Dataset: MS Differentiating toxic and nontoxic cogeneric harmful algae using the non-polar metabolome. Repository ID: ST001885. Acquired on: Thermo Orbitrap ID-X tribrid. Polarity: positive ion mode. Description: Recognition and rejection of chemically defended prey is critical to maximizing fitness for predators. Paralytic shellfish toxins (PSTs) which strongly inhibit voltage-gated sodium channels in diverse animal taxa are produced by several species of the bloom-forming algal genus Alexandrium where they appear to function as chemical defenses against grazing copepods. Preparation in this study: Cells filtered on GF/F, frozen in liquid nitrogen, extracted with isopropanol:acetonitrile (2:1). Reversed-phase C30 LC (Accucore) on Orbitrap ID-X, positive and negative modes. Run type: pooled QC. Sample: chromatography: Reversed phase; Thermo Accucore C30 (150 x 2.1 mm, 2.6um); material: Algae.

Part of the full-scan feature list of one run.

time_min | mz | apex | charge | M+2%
7.70 | 847.679 | 3.7e6 | 1 | 18
7.70 | 845.733 | 2.7e6 | 1 | -
7.70 | 854.723 | 1.9e6 | 1 | 27
7.70 | 1615.382 | 7.7e5 | 1 | 71
7.70 | 1646.352 | 6.0e5 | 1 | 75
7.71 | 1433.015 | 3.9e6 | 1 | 52
7.71 | 1572.124 | 3.0e6 | 1 | 56
7.71 | 1132.854 | 1.4e6 | 1 | -
7.71 | 1667.412 | 1.1e6 | 1 | 90
7.71 | 1546.109 | 9.1e5 | 1 | -
7.71 | 1723.388 | 7.8e5 | - | -
7.71 | 1038.885 | 7.1e5 | - | -
7.71 | 1748.395 | 5.6e5 | 1 | -
7.71 | 1699.059 | 5.4e5 | - | -
7.71 | 1697.053 | 5.3e5 | - | -
7.71 | 875.701 | 6.7e5 | - | -
7.71 | 788.749 | 5.9e5 | 1 | -
7.72 | 1717.428 | 1.7e6 | 1 | 103
7.72 | 925.717 | 1.6e6 | - | -
7.72 | 1743.443 | 1.6e6 | 1 | 76
7.72 | 941.800 | 7.2e5 | - | -
7.72 | 1775.418 | 5.5e5 | - | -
7.73 | 1769.458 | 4.0e6 | 1 | 77
7.73 | 1793.460 | 1.3e6 | 1 | -
7.73 | 949.726 | 1.1e6 | 1 | -
7.73 | 1824.430 | 1.0e6 | 1 | 76
7.73 | 798.718 | 6.8e5 | - | -
7.74 | 1028.864 | 4.7e6 | 1 | 29
7.74 | 1845.490 | 2.8e6 | 1 | 83
7.74 | 947.779 | 2.7e6 | 1 | -
7.74 | 974.817 | 2.1e6 | 1 | -
7.74 | 902.760 | 2.1e6 | 1 | 27
7.74 | 973.805 | 1.1e6 | - | -
7.74 | 956.771 | 9.5e5 | 1 | -
7.74 | 573.488 | 9.0e5 | - | -
7.74 | 960.802 | 8.0e5 | 1 | -
7.74 | 982.785 | 7.8e5 | - | -
7.74 | 940.797 | 6.3e5 | - | -
7.75 | 1895.506 | 4.0e6 | 1 | -
7.75 | 998.798 | 2.4e6 | - | -
7.75 | 999.741 | 2.2e6 | 1 | 33
7.75 | 173.448 | 1.9e6 | - | -
7.75 | 1641.397 | 1.5e6 | 1 | 72
7.75 | 1691.414 | 1.2e6 | 1 | -
7.75 | 745.632 | 1.1e6 | 1 | -
7.75 | 959.782 | 9.8e5 | - | -
7.75 | 1972.541 | 9.7e5 | - | -
7.75 | 623.504 | 8.7e5 | 1 | -
7.75 | 941.827 | 8.6e5 | - | -
7.75 | 752.692 | 8.5e5 | 1 | -
7.75 | 1110.869 | 7.0e5 | 1 | -
7.75 | 279.159 | 7.0e5 | - | -
7.75 | 1010.800 | 6.8e5 | - | -
7.76 | 1919.506 | 4.2e6 | 1 | 102
7.76 | 924.713 | 3.9e6 | - | -
7.76 | 1945.522 | 3.0e6 | 1 | -
7.76 | 1024.833 | 2.5e6 | 1 | -
7.76 | 1022.817 | 2.3e6 | 1 | -
7.76 | 880.739 | 1.9e6 | 1 | -
7.76 | 1021.797 | 1.6e6 | - | -
7.76 | 1875.449 | 1.4e6 | 1 | -
7.76 | 964.833 | 1.1e6 | - | -
7.76 | 1000.833 | 8.0e5 | 1 | -
7.76 | 1924.460 | 7.6e5 | 1 | 95
7.76 | 1874.446 | 7.5e5 | - | -
7.76 | 894.812 | 5.7e5 | 1 | -
7.77 | 836.770 | 3.1e6 | 1 | -
7.77 | 824.771 | 2.9e6 | 1 | 22
7.77 | 1134.870 | 2.8e6 | 1 | -
7.77 | 850.786 | 1.2e6 | 1 | -
7.77 | 1446.077 | 9.1e5 | - | -
7.77 | 1050.848 | 6.7e5 | - | -
7.77 | 989.700 | 6.4e5 | - | -
7.77 | 1009.797 | 6.1e5 | - | -
7.77 | 976.833 | 5.3e5 | - | -
7.78 | 986.817 | 1.2e6 | 1 | -
7.78 | 796.739 | 5.4e5 | - | -
7.78 | 1010.817 | 5.3e5 | 1 | -
7.80 | 1472.093 | 4.5e6 | 1 | 52
7.80 | 1498.109 | 1.5e6 | 1 | 59
7.80 | 1720.447 | 1.0e6 | - | -
7.80 | 821.742 | 7.5e5 | - | -
7.80 | 1438.443 | 5.7e5 | 1 | -
7.80 | 1623.037 | 5.6e5 | - | -
7.81 | 926.817 | 4.1e6 | 1 | 23
7.81 | 1693.425 | 1.2e6 | 1 | -
7.82 | 896.771 | 2.6e6 | 1 | 14
7.82 | 820.739 | 1.8e6 | 1 | 18
7.82 | 1644.416 | 9.7e5 | 1 | -
7.82 | 1642.507 | 8.8e5 | 1 | -
7.82 | 1698.384 | 7.3e5 | 1 | -
7.82 | 1022.890 | 6.2e5 | - | -
7.82 | 797.663 | 4.0e6 | 1 | 16
7.82 | 847.679 | 3.5e6 | 1 | 14
7.82 | 874.698 | 3.1e6 | 1 | 8
7.82 | 1160.885 | 1.8e6 | 1 | -
7.82 | 1600.440 | 1.8e6 | 1 | 84
7.82 | 804.708 | 1.7e6 | 1 | 21
7.82 | 492.405 | 1.6e6 | 1 | -
7.82 | 1599.439 | 1.1e6 | - | -
7.82 | 1104.895 | 1.0e6 | 1 | -
7.82 | 1617.397 | 9.3e5 | 1 | 69
7.82 | 1615.455 | 6.9e5 | 1 | -
7.82 | 848.770 | 6.1e5 | 1 | -
7.83 | 478.389 | 3.9e6 | - | -
7.83 | 1090.880 | 1.1e6 | 1 | -
7.83 | 1046.817 | 9.2e5 | 1 | -
7.84 | 928.776 | 2.0e6 | 1 | 23
7.84 | 1136.885 | 1.9e6 | - | -
7.84 | 1025.757 | 9.1e5 | 1 | -
7.85 | 904.775 | 4.6e6 | 1 | 20
7.85 | 1148.864 | 2.3e6 | 1 | 30
7.85 | 946.786 | 2.1e6 | - | -
7.85 | 856.739 | 1.4e6 | 1 | -
7.85 | 1004.864 | 1.4e6 | - | -
7.85 | 925.726 | 1.3e6 | 1 | -
7.85 | 893.800 | 9.8e5 | - | -
7.85 | 1138.892 | 6.8e5 | 1 | -
7.85 | 974.854 | 6.3e5 | 1 | -
7.86 | 932.770 | 2.1e6 | 1 | 22
7.86 | 990.849 | 2.0e6 | - | -
7.86 | 975.741 | 1.4e6 | 1 | -
7.86 | 866.781 | 1.2e6 | 1 | -
7.86 | 1001.757 | 5.9e5 | 1 | -
7.87 | 906.755 | 3.1e6 | 1 | 20
7.87 | 1040.864 | 2.4e6 | 1 | 30
7.87 | 880.718 | 1.6e6 | 1 | 28
7.87 | 1054.880 | 1.3e6 | 1 | -
7.87 | 830.724 | 1.0e6 | 1 | -
7.87 | 1067.883 | 5.8e5 | - | -
7.87 | 1461.185 | 5.5e5 | - | -
7.87 | 962.875 | 5.3e5 | 1 | -
7.88 | 849.694 | 4.0e6 | 1 | 16
7.88 | 892.797 | 1.6e6 | - | -
7.88 | 1727.417 | 1.1e6 | - | -
7.88 | 1072.833 | 1.0e6 | 1 | 51
7.88 | 1624.369 | 6.2e5 | - | -
7.88 | 1821.491 | 5.3e5 | - | -
7.89 | 873.774 | 1.5e6 | - | -
7.89 | 876.765 | 1.2e6 | - | -
7.89 | 900.801 | 1.1e6 | 1 | -
7.89 | 1847.506 | 9.1e5 | 1 | 71
7.89 | 1650.384 | 6.1e5 | 1 | -
7.89 | 860.771 | 6.1e5 | - | -
7.90 | 847.749 | 4.2e6 | 1 | -
7.90 | 1645.428 | 4.0e6 | 1 | -
7.90 | 823.679 | 3.9e6 | 1 | -
7.90 | 951.820 | 1.9e6 | - | -
7.90 | 1777.434 | 1.8e6 | - | -
7.90 | 1700.399 | 1.6e6 | - | -
7.90 | 1137.889 | 1.5e6 | - | -
7.90 | 926.781 | 1.3e6 | 1 | -
7.90 | 981.858 | 1.1e6 | - | -
7.90 | 1776.430 | 1.0e6 | - | -
7.90 | 937.805 | 9.6e5 | - | -
7.90 | 840.766 | 6.0e5 | - | -
7.90 | 915.684 | 5.4e5 | 1 | -
7.91 | 1619.413 | 3.1e6 | 1 | 53
7.91 | 549.488 | 1.4e6 | 1 | -
7.91 | 874.786 | 1.3e6 | 1 | -
7.91 | 935.781 | 9.0e5 | - | -
7.91 | 573.488 | 7.7e5 | - | -
7.92 | 173.448 | 2.2e6 | - | -
7.92 | 1750.415 | 1.7e6 | 1 | 79
7.92 | 1643.413 | 9.5e5 | 1 | -
7.92 | 545.457 | 7.3e5 | - | -
7.92 | 1851.237 | 7.0e5 | - | -
7.93 | 950.817 | 2.9e6 | - | -
7.93 | 901.716 | 1.9e6 | - | -
7.93 | 1694.432 | 1.8e6 | - | -
7.93 | 1701.403 | 1.6e6 | 1 | -
7.93 | 523.472 | 1.5e6 | 1 | -
7.93 | 936.802 | 1.3e6 | - | -
7.93 | 925.805 | 1.1e6 | - | -
7.93 | 1778.439 | 1.1e6 | - | -
7.93 | 822.736 | 1.0e6 | - | -
7.93 | 1693.428 | 1.0e6 | - | -
7.93 | 910.786 | 8.1e5 | 1 | -
7.93 | 1112.885 | 5.8e5 | - | -
7.93 | 780.708 | 2.3e6 | 1 | -
7.93 | 898.777 | 1.5e6 | - | -
7.93 | 1674.383 | 1.3e6 | 1 | 63
7.93 | 1724.399 | 1.1e6 | 1 | -
7.93 | 595.472 | 8.5e5 | - | -
7.93 | 825.685 | 7.8e5 | - | -
7.93 | 1514.463 | 7.3e5 | 1 | -
7.95 | 1797.491 | 2.6e6 | 1 | 78
7.95 | 924.802 | 1.3e6 | - | -
7.95 | 1486.108 | 1.1e6 | 1 | -
7.96 | 790.765 | 2.0e6 | 1 | -
7.96 | 949.795 | 1.7e6 | - | -
7.96 | 766.650 | 1.6e6 | 1 | -
7.96 | 764.749 | 1.5e6 | 1 | -
7.96 | 1718.526 | 1.3e6 | 1 | 32
7.96 | 536.438 | 1.3e6 | - | -
7.96 | 851.854 | 1.2e6 | - | -
7.96 | 754.692 | 1.1e6 | - | -
7.96 | 1476.203 | 9.7e5 | - | -
7.96 | 1673.457 | 9.6e5 | 1 | -
7.96 | 889.668 | 9.4e5 | - | -
7.96 | 976.833 | 9.2e5 | - | -
7.96 | 865.870 | 9.1e5 | 1 | -
7.96 | 1024.869 | 7.8e5 | - | -
7.96 | 1501.216 | 7.8e5 | 1 | -
7.96 | 891.886 | 6.9e5 | - | -
7.96 | 1753.429 | 6.7e5 | - | -
7.97 | 1174.880 | 2.4e6 | 1 | 30
7.97 | 876.713 | 1.2e6 | - | -
7.97 | 877.870 | 1.0e6 | 1 | -
7.97 | 1000.869 | 7.6e5 | 1 | -
7.97 | 1717.527 | 6.0e5 | - | -
7.98 | 1016.864 | 2.9e6 | 1 | 30
7.98 | 892.889 | 7.5e5 | - | -
7.98 | 1802.447 | 6.8e5 | 1 | -
7.99 | 1030.880 | 1.9e6 | 1 | 40
7.99 | 1823.506 | 1.6e6 | 1 | 95
7.99 | 951.741 | 1.3e6 | 1 | 26
7.99 | 974.817 | 9.2e5 | 1 | -
7.99 | 933.774 | 8.5e5 | - | -
7.99 | 977.836 | 8.4e5 | - | -
7.99 | 1098.848 | 7.7e5 | 1 | -
8.00 | 1162.901 | 1.9e6 | 1 | 34
8.00 | 1040.864 | 1.6e6 | 1 | 39
8.00 | 898.786 | 1.5e6 | - | -
8.00 | 1055.883 | 7.8e5 | - | -
8.00 | 1054.880 | 7.2e5 | - | -
8.00 | 1850.525 | 7.1e5 | 1 | -
8.00 | 458.420 | 5.7e5 | - | -
8.01 | 944.770 | 4.0e6 | 1 | -
8.01 | 492.405 | 2.1e6 | 1 | -
8.01 | 1186.901 | 1.6e6 | 1 | -
8.01 | 975.741 | 1.2e6 | 1 | -
8.01 | 941.700 | 6.4e5 | 1 | -
8.02 | 858.755 | 7.8e5 | - | -
8.02 | 1779.448 | 5.5e5 | 1 | -
8.03 | 806.723 | 1.2e6 | 1 | -
8.04 | 980.864 | 3.6e6 | 1 | 29
8.04 | 901.726 | 2.6e6 | 1 | 24
8.04 | 883.758 | 2.0e6 | - | -
8.04 | 924.802 | 1.6e6 | 1 | -
8.04 | 1138.901 | 1.5e6 | 1 | -
8.04 | 1600.176 | 1.4e6 | 1 | -
8.04 | 371.316 | 1.3e6 | - | -
8.04 | 1728.429 | 9.2e5 | 1 | 62
8.04 | 1702.415 | 8.9e5 | 1 | 60
8.04 | 1754.442 | 5.4e5 | 1 | 68
8.05 | 849.694 | 3.7e6 | 1 | -
8.05 | 1188.916 | 2.5e6 | 1 | 42
8.05 | 899.780 | 2.3e6 | - | -
8.05 | 1049.836 | 2.1e6 | - | -
8.05 | 934.786 | 1.8e6 | 1 | -
8.05 | 1164.916 | 1.1e6 | - | -
8.05 | 1587.481 | 8.3e5 | 1 | 92
8.05 | 927.820 | 8.2e5 | - | -
8.05 | 1801.513 | 6.5e5 | - | -
8.05 | 972.802 | 3.9e6 | 1 | 26
8.05 | 1697.460 | 1.7e6 | 1 | 86
8.05 | 856.739 | 7.5e5 | - | -
8.06 | 852.765 | 1.5e6 | 1 | -
8.06 | 976.869 | 1.2e6 | 1 | -
8.06 | 990.885 | 9.4e5 | 1 | -
8.06 | 1500.124 | 9.1e5 | 1 | 71
8.06 | 1284.989 | 6.0e5 | 1 | -
8.07 | 908.770 | 3.8e6 | 1 | 25
8.07 | 1647.444 | 2.9e6 | 1 | -
8.07 | 1621.429 | 2.8e6 | 1 | -
8.07 | 1748.478 | 2.2e6 | 1 | -
8.07 | 858.755 | 1.5e6 | 1 | -
8.07 | 1751.474 | 1.2e6 | 1 | -
8.07 | 961.762 | 1.1e6 | 1 | -
8.07 | 1671.444 | 1.1e6 | 1 | -
8.07 | 1792.544 | 8.9e5 | 1 | 64
8.07 | 1653.403 | 7.4e5 | 1 | -
8.07 | 1626.384 | 7.0e5 | 1 | -
8.08 | 832.739 | 3.2e6 | 1 | -
8.08 | 882.755 | 2.9e6 | - | -
8.08 | 1026.885 | 2.4e6 | 1 | 27
8.08 | 1040.901 | 1.6e6 | 1 | 32
8.08 | 1733.496 | 9.5e5 | 1 | 102
8.08 | 867.666 | 7.6e5 | 1 | -
8.08 | 707.634 | 7.2e5 | - | -
8.08 | 1739.455 | 6.2e5 | - | -
8.09 | 1576.369 | 4.1e6 | 1 | 64
8.09 | 850.786 | 3.1e6 | 1 | -
8.09 | 495.441 | 1.9e6 | - | -
8.09 | 808.754 | 7.2e5 | 1 | -
8.09 | 835.750 | 7.0e5 | 1 | -
8.09 | 884.761 | 6.0e5 | - | -
8.10 | 773.663 | 2.9e6 | 1 | 13
8.10 | 549.488 | 2.7e6 | 1 | -
8.10 | 836.770 | 1.1e6 | 1 | -
8.10 | 173.449 | 1.0e6 | - | -
8.10 | 523.472 | 8.8e5 | - | -
8.10 | 1185.000 | 7.1e5 | 1 | -
8.11 | 1550.353 | 2.7e6 | 1 | 71
8.11 | 1165.920 | 1.0e6 | - | -
8.12 | 1519.382 | 1.7e6 | 1 | 51
8.12 | 972.802 | 1.2e6 | - | -
8.12 | 1602.383 | 9.3e5 | 1 | 53
8.12 | 496.444 | 7.7e5 | - | -
8.13 | 1597.429 | 2.6e6 | 1 | 71
8.13 | 1673.458 | 2.0e6 | 1 | -
8.13 | 928.775 | 6.9e5 | - | -
8.13 | 1678.414 | 6.5e5 | 1 | 98
8.13 | 1476.073 | 5.5e5 | - | -
8.14 | 1451.301 | 2.5e6 | 1 | 56
8.14 | 1623.443 | 2.1e6 | 1 | 67
8.14 | 854.760 | 1.3e6 | 1 | -
8.14 | 1456.257 | 7.0e5 | - | -
8.15 | 1700.479 | 2.0e6 | - | -
8.15 | 1482.272 | 1.7e6 | 1 | 47
8.15 | 902.729 | 1.7e6 | - | -
8.15 | 1025.836 | 1.2e6 | 1 | -
8.15 | 1628.399 | 7.9e5 | - | -
8.15 | 953.836 | 6.1e5 | - | -
8.16 | 1529.348 | 3.6e6 | 1 | 53
8.16 | 980.864 | 3.5e6 | 1 | 26
8.16 | 727.638 | 2.7e6 | 1 | -
8.16 | 852.713 | 1.6e6 | - | -
8.16 | 1649.458 | 1.5e6 | 1 | 69
8.16 | 1725.491 | 1.0e6 | - | -
8.16 | 849.774 | 9.3e5 | - | -
8.16 | 876.802 | 9.3e5 | - | -
8.16 | 1776.509 | 8.0e5 | - | -
8.16 | 850.767 | 7.7e5 | - | -
8.16 | 1732.429 | 5.5e5 | - | -
8.16 | 1579.364 | 2.5e6 | 1 | 70
8.16 | 1553.349 | 1.6e6 | 1 | 57
8.16 | 741.654 | 1.1e6 | - | -
8.16 | 944.770 | 1.1e6 | 1 | -
8.16 | 1068.895 | 8.3e5 | 1 | -
8.16 | 1144.927 | 6.0e5 | - | -
8.17 | 756.690 | 2.9e6 | 1 | 19
8.17 | 1388.176 | 2.7e6 | 1 | 48
8.17 | 876.713 | 9.9e5 | - | -
8.17 | 1090.904 | 8.6e5 | 1 | 46
8.17 | 1584.319 | 8.0e5 | 1 | -
8.17 | 742.675 | 7.8e5 | 1 | -
8.17 | 714.643 | 5.5e5 | - | -
8.17 | 1086.869 | 5.4e5 | 1 | -
8.18 | 851.710 | 3.0e6 | - | -
8.18 | 901.726 | 2.6e6 | - | -
8.18 | 1508.288 | 2.2e6 | 1 | 39
8.18 | 1118.911 | 1.7e6 | 1 | 29
8.18 | 1214.932 | 1.3e6 | 1 | -
8.18 | 1534.304 | 1.2e6 | 1 | 68
8.18 | 773.705 | 9.4e5 | - | -
8.18 | 1662.499 | 8.9e5 | 1 | 45
8.18 | 924.803 | 8.1e5 | - | -
8.18 | 726.643 | 8.0e5 | - | -
8.18 | 1559.307 | 6.6e5 | - | -
8.18 | 902.816 | 5.8e5 | - | -
8.18 | 877.805 | 5.6e5 | - | -
8.19 | 825.694 | 3.8e6 | 1 | 20
8.19 | 1203.914 | 1.8e6 | 1 | -
8.19 | 1132.927 | 1.8e6 | 1 | 23
8.19 | 982.822 | 1.5e6 | 1 | 18
8.19 | 1053.788 | 1.5e6 | 1 | 41
8.19 | 1114.901 | 1.5e6 | 1 | -
8.19 | 894.812 | 1.3e6 | 1 | -
8.19 | 893.828 | 6.1e5 | - | -
8.20 | 1202.911 | 1.2e6 | - | -
8.21 | 1190.932 | 1.6e6 | 1 | 56
8.22 | 958.822 | 1.3e6 | - | -
8.22 | 1823.496 | 8.9e5 | 1 | 93
8.22 | 835.759 | 5.6e5 | - | -
8.24 | 954.791 | 3.6e6 | 1 | -
8.24 | 877.726 | 3.6e6 | 1 | 21
8.24 | 1794.485 | 3.4e6 | 1 | -
8.24 | 900.801 | 2.3e6 | - | -
8.24 | 972.801 | 2.2e6 | 1 | 31
8.24 | 1783.481 | 1.3e6 | 1 | -
8.24 | 904.776 | 1.1e6 | 1 | -
8.24 | 928.833 | 1.1e6 | 1 | -
8.24 | 968.864 | 9.1e5 | - | -
8.24 | 914.818 | 5.6e5 | 1 | -
8.25 | 1729.511 | 2.5e6 | - | -
8.25 | 901.805 | 2.3e6 | 1 | -
8.25 | 977.836 | 1.2e6 | - | -
8.25 | 1089.889 | 1.1e6 | - | -
8.25 | 573.488 | 6.7e5 | - | -
8.26 | 1675.475 | 2.3e6 | 1 | 80
8.26 | 1879.568 | 1.1e6 | 1 | -
8.26 | 1699.475 | 1.1e6 | - | -
8.26 | 964.833 | 1.1e6 | 1 | -
8.26 | 1858.507 | 7.6e5 | 1 | -
8.26 | 1004.864 | 7.5e5 | 1 | -
8.26 | 1732.456 | 5.3e5 | - | -
8.27 | 1701.490 | 4.2e6 | 1 | 63
8.27 | 975.812 | 1.7e6 | - | -
8.27 | 1782.475 | 9.4e5 | - | -
8.27 | 1761.527 | 6.0e5 | - | -
8.27 | 1851.212 | 5.6e5 | - | -
8.27 | 1757.466 | 2.2e6 | 1 | -
8.27 | 1834.500 | 1.9e6 | 1 | -
8.27 | 976.833 | 1.6e6 | - | -
8.27 | 963.812 | 1.5e6 | 1 | -
8.27 | 623.504 | 9.7e5 | - | -
8.28 | 856.776 | 3.2e6 | 1 | 27
8.28 | 173.448 | 2.1e6 | - | -
